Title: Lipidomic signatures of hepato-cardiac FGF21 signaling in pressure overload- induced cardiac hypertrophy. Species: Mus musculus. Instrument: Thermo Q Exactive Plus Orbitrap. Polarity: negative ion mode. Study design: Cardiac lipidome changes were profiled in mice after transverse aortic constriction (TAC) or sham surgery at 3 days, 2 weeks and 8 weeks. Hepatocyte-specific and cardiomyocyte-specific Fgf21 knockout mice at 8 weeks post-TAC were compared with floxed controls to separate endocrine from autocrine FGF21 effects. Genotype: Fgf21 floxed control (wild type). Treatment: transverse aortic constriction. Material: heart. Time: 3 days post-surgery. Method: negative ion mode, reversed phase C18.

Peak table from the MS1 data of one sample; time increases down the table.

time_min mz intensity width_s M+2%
12.20 429.0373 8.0e4 53 -
12.20 399.0269 7.7e4 113 -
12.20 185.0022 6.7e4 161 -
12.21 946.5862 1.7e5 28 -
12.22 212.9974 1.0e5 18 -
12.22 230.9881 9.0e4 3 -
12.25 245.0041 8.4e4 10 -
12.27 678.5301 2.1e5 8 -
12.28 605.0440 6.6e4 76 -
12.28 764.5615 6.6e4 14 -
12.30 943.5015 9.6e4 12 -
12.31 259.0012 1.6e5 152 -
12.31 477.0185 7.5e4 148 -
12.31 289.0120 7.3e4 71 -
12.32 627.5328 2.6e5 10 -
12.32 230.9883 9.6e4 13 -
12.32 722.5261 6.6e4 6 -
12.34 319.0028 8.9e4 163 -
12.34 1233.7369 7.6e4 31 -
12.34 511.0211 6.9e4 41 -
12.35 726.5266 1.0e5 9 -
12.35 195.0066 6.8e4 103 -
12.36 200.1186 1.3e5 165 -
12.36 844.5873 1.2e5 13 -
12.36 217.0088 6.8e4 99 -
12.36 271.0013 6.4e4 163 -
12.37 768.5565 2.8e5 13 -
12.39 314.8612 9.8e4 37 -
12.39 845.5908 8.0e4 8 -
12.41 967.5016 1.3e5 11 -
12.41 180.9725 8.0e4 42 -
12.41 249.9783 7.5e4 13 -
12.43 356.9083 6.6e4 39 -
12.43 473.0050 6.4e4 106 -
12.47 230.9880 8.7e4 5 -
12.47 287.0127 6.8e4 147 -
12.51 842.5935 6.8e4 33 -
12.54 332.8275 2.0e5 38 -
12.54 173.9252 1.7e5 25 -
12.54 301.9561 1.6e5 33 -
12.54 229.8613 1.5e5 32 -
12.54 216.8456 1.3e5 20 -
12.54 171.0064 6.5e4 117 -
12.54 230.9877 6.5e4 9 -
12.55 453.0185 7.4e4 172 -
12.55 236.9955 6.6e4 154 -
12.56 194.9879 1.0e5 116 -
12.56 288.9042 6.5e4 29 -
12.57 883.6284 2.4e5 16 -
12.58 212.9974 9.1e4 4 -
12.58 331.8296 7.3e4 41 -
12.60 334.8245 7.7e4 38 -
12.61 803.5816 1.7e5 17 -
12.61 908.6411 1.6e5 20 -
12.63 245.0044 8.9e4 9 -
12.63 760.5663 6.8e4 17 -
12.64 909.6444 9.1e4 18 -
12.64 212.9973 8.1e4 3 -
12.64 183.8552 6.8e4 19 -
12.65 349.8174 1.1e5 30 -
12.65 322.7984 9.8e4 34 -
12.66 358.8485 9.1e4 35 -
12.66 764.5616 6.4e4 18 -
12.67 802.5777 2.4e5 13 -
12.68 401.8815 2.6e5 29 -
12.68 359.8464 1.6e5 37 -
12.68 162.8923 1.3e5 100 -
12.69 212.9974 8.8e4 4 -
12.70 222.8840 1.2e5 2 -
12.72 287.9041 2.7e5 33 -
12.72 219.8324 1.5e5 36 -
12.72 200.8507 1.3e5 31 -
12.72 402.8816 9.3e4 23 -
12.72 243.9136 7.2e4 37 -
12.73 283.7819 7.3e4 30 -
12.77 227.9067 7.4e4 30 -
12.78 456.8334 6.9e4 31 -
12.79 277.8750 9.1e4 34 -
12.79 197.8559 6.5e4 27 -
12.81 217.8777 7.1e4 25 -
12.82 259.9012 2.9e5 35 -
12.82 202.8565 2.1e5 35 -
12.82 188.9972 1.4e5 164 -
12.82 245.0043 8.8e4 6 -
12.82 340.9411 6.5e4 28 -
12.84 256.9065 1.2e5 36 -
12.84 243.9530 1.0e5 37 -
12.84 230.9882 8.1e4 23 -
12.85 653.5487 2.5e5 12 -
12.85 260.8993 6.9e4 31 -
12.85 626.5297 6.5e4 12 -
12.90 161.9125 6.9e4 42 -
12.90 190.9928 6.9e4 138 -
12.91 800.6274 2.3e5 10 -
12.91 244.8972 8.6e4 19 -
12.91 704.5461 8.6e4 12 -
12.91 243.8993 8.3e4 26 -
12.92 638.5650 2.4e5 12 -
12.92 244.9853 7.4e4 160 -
12.93 654.5522 9.9e4 12 -
